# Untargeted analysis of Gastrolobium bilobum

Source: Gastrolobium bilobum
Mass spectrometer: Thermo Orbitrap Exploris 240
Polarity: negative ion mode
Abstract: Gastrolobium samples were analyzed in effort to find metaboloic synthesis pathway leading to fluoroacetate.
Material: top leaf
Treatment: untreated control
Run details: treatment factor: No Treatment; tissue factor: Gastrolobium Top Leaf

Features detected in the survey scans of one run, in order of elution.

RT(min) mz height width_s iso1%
0.17 128.9596 2.3e5 9 -
0.17 195.1390 1.9e5 1 -
0.17 395.2442 1.9e5 1 21
0.17 353.2018 1.8e5 1 -
0.17 384.1657 1.5e5 1 -
0.17 399.3228 1.3e5 1 -
0.17 63.9926 1.3e5 2 -
0.17 165.0191 1.2e5 2 -
0.17 338.1611 1.2e5 1 -
0.17 133.0142 1.1e5 2 -
0.17 540.2717 1.0e5 1 -
0.17 211.1340 1.0e5 1 -
0.17 556.4579 1.0e5 1 -
0.17 237.0922 9.0e4 1 -
0.17 98.9558 8.6e4 1 -
0.17 63.0440 8.4e4 1 -
0.17 99.9258 8.2e4 3 -
0.17 479.3539 7.7e4 1 -
0.17 189.0405 7.7e4 1 -
0.17 428.1872 7.4e4 1 -
0.17 339.1853 7.3e4 1 -
0.17 362.8753 7.2e4 2 -
0.17 411.2256 7.1e4 1 -
0.17 257.0347 7.1e4 1 -
0.17 177.0958 6.9e4 1 -
0.17 635.3669 6.8e4 1 -
0.17 219.9502 6.8e4 1 -
0.17 368.1935 6.7e4 1 -
0.17 227.0552 6.6e4 3 -
0.17 278.1398 6.6e4 1 -
0.17 285.1168 6.5e4 1 -
0.17 391.1806 5.6e4 1 -
0.17 145.9309 5.5e4 2 -
0.17 103.0037 5.3e4 2 -
0.17 235.9261 6.5e5 3 -
0.17 311.1687 5.8e5 1 17
0.17 325.1844 4.2e5 1 18
0.17 477.2544 3.9e5 1 26
0.17 80.9748 3.4e5 1 -
0.17 297.1530 3.0e5 1 19
0.17 283.2644 2.5e5 1 -
0.17 371.2592 2.5e5 1 -
0.17 580.3391 2.3e5 1 38
0.17 393.1967 1.9e5 1 -
0.17 528.0875 1.8e5 1 -
0.17 329.1183 1.7e5 1 -
0.17 277.1844 1.7e5 1 -
0.17 216.0877 1.6e5 1 -
0.17 425.3060 1.5e5 1 -
0.17 82.9719 1.4e5 1 -
0.17 265.1480 1.4e5 1 -
0.17 372.3039 1.4e5 1 -
0.17 530.0855 1.3e5 1 -
0.17 317.1395 1.3e5 1 -
0.17 60.7801 1.3e5 1 -
0.17 339.2000 1.2e5 1 -
0.17 413.1949 1.2e5 1 -
0.17 171.0663 1.1e5 2 -
0.17 537.2940 8.6e4 1 -
0.17 437.2562 7.9e4 1 -
0.17 303.1604 7.3e4 1 -
0.17 363.9732 7.3e4 3 -
0.17 117.9287 7.2e4 2 -
0.17 231.9469 6.2e4 1 -
0.17 561.2940 6.1e4 1 -
0.17 199.0068 6.1e4 1 -
0.17 357.1855 5.7e4 1 -
0.17 187.0613 5.6e4 1 -
0.17 255.1291 5.6e4 1 -
0.18 536.9870 6.1e5 1 24
0.18 371.2017 2.8e5 1 -
0.18 383.1906 2.7e5 1 26
0.18 685.2608 2.2e5 1 -
0.18 173.0455 2.2e5 2 -
0.18 291.1351 2.0e5 1 -
0.18 683.2626 1.7e5 1 -
0.18 317.2123 1.6e5 1 -
0.18 189.9316 1.5e5 3 -
0.18 379.1949 1.5e5 1 -
0.18 410.2913 1.2e5 1 -
0.18 419.2031 1.1e5 1 -
0.18 369.3011 1.0e5 1 -
0.18 503.0666 1.0e5 1 -
0.18 596.3342 9.8e4 1 -
0.18 57.9757 9.5e4 2 -
0.18 80.9168 9.4e4 1 -
0.18 305.2158 9.3e4 1 -
0.18 194.0823 9.2e4 1 -
0.18 294.1348 9.2e4 1 -
0.18 195.9059 8.5e4 2 -
0.18 501.0689 8.4e4 1 -
0.18 540.9827 8.3e4 1 -
0.18 78.9189 8.2e4 1 -
0.18 62.9854 8.1e4 1 -
0.18 374.3010 6.4e4 1 -
0.18 251.1290 6.1e4 2 -
0.18 209.1183 5.5e4 1 -
0.18 187.0976 5.4e4 1 -
0.18 118.9242 5.1e4 6 -
0.18 117.0193 4.7e5 3 -
